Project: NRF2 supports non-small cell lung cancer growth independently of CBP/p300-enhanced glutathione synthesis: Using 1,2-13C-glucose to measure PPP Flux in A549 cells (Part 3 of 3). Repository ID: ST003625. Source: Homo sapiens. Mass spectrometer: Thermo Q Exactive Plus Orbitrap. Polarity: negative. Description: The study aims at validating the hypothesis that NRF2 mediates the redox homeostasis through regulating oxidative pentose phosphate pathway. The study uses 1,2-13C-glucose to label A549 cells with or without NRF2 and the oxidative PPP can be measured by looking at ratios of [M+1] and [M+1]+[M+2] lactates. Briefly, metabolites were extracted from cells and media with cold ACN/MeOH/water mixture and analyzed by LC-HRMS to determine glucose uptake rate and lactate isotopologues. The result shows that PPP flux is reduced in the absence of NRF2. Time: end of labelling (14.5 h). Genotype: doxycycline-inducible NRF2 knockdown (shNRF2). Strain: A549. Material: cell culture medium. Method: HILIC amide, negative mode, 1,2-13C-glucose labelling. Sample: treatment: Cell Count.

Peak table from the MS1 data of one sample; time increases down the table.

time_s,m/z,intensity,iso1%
133,209.949,1.1e6,11
133,155.910,9.1e5,-
133,238.913,7.8e5,-
133,157.907,7.6e5,-
133,192.911,7.3e5,-
133,130.991,6.4e5,-
133,196.903,5.8e5,-
133,310.036,5.4e5,23
133,316.890,3.4e5,26
133,115.075,3.2e5,-
133,271.041,2.5e5,-
133,241.030,2.3e5,-
133,293.176,2.0e5,-
133,121.943,2.0e5,-
133,237.916,2.0e5,-
133,181.061,1.6e5,-
133,277.033,1.4e5,-
133,273.038,1.4e5,-
133,340.927,1.3e5,-
133,169.123,1.2e5,-
133,278.975,1.2e5,-
133,295.085,1.1e5,-
133,217.020,1.0e5,-
133,329.153,9.7e4,-
133,375.099,9.1e4,-
133,134.046,1.1e6,8
133,248.963,5.9e5,-
133,119.946,5.0e5,-
133,190.036,2.9e5,-
133,106.040,1.7e5,-
133,112.014,1.6e5,-
133,172.830,1.4e5,-
133,187.047,1.3e5,-
133,176.894,9.8e4,-
133,245.034,9.7e4,-
133,239.912,9.4e4,-
133,233.024,9.4e4,-
133,562.874,9.0e4,-
133,128.045,9.0e4,-
133,304.979,9.0e4,-
133,249.100,4.7e5,-
133,187.061,1.2e5,-
133,270.797,9.4e4,-
133,255.822,1.6e5,-
133,257.819,1.4e5,-
134,213.879,2.1e5,-
134,242.176,9.8e4,-
134,216.853,3.6e5,-
134,125.899,1.1e5,-
134,248.987,6.3e5,-
134,238.951,9.4e4,-
134,217.853,9.3e4,-
134,349.252,8.6e4,-
134,103.972,8.3e4,-
134,248.998,9.5e4,-
134,116.922,9.3e4,-
134,137.023,8.9e4,-
134,234.958,8.7e4,-
135,161.913,5.0e5,-
135,248.846,4.8e5,-
135,294.831,9.7e4,-
135,253.075,1.1e5,-
135,209.934,2.6e5,-
135,134.896,3.1e5,-
135,223.020,1.1e5,-
136,119.016,1.2e6,-
136,167.877,4.2e5,-
136,114.933,9.4e5,-
136,169.877,3.4e5,-
136,392.847,1.6e5,-
136,248.994,1.4e5,-
136,157.050,1.2e5,-
137,135.970,8.5e5,-
137,249.100,4.6e5,-
137,248.956,2.5e5,-
137,390.848,1.4e5,-
137,243.160,1.1e5,-
137,351.221,1.0e5,-
137,134.945,8.0e4,-
137,339.904,2.6e5,-
137,99.925,2.5e5,-
137,125.899,1.3e5,-
137,248.948,9.8e4,-
137,150.889,9.7e4,-
137,127.050,9.7e4,-
138,383.881,3.2e5,-
138,118.932,1.9e5,-
138,201.906,9.5e4,-
138,60.019,2.2e5,-
139,60.001,1.4e5,-
139,248.847,4.5e5,-
139,116.923,1.3e5,-
139,268.094,8.1e4,-
139,116.933,2.2e5,-
139,248.952,1.1e5,-
140,153.030,1.1e5,-
140,381.882,3.3e5,-
140,249.101,4.1e5,-
140,60.031,1.4e5,-
140,99.924,2.4e5,-
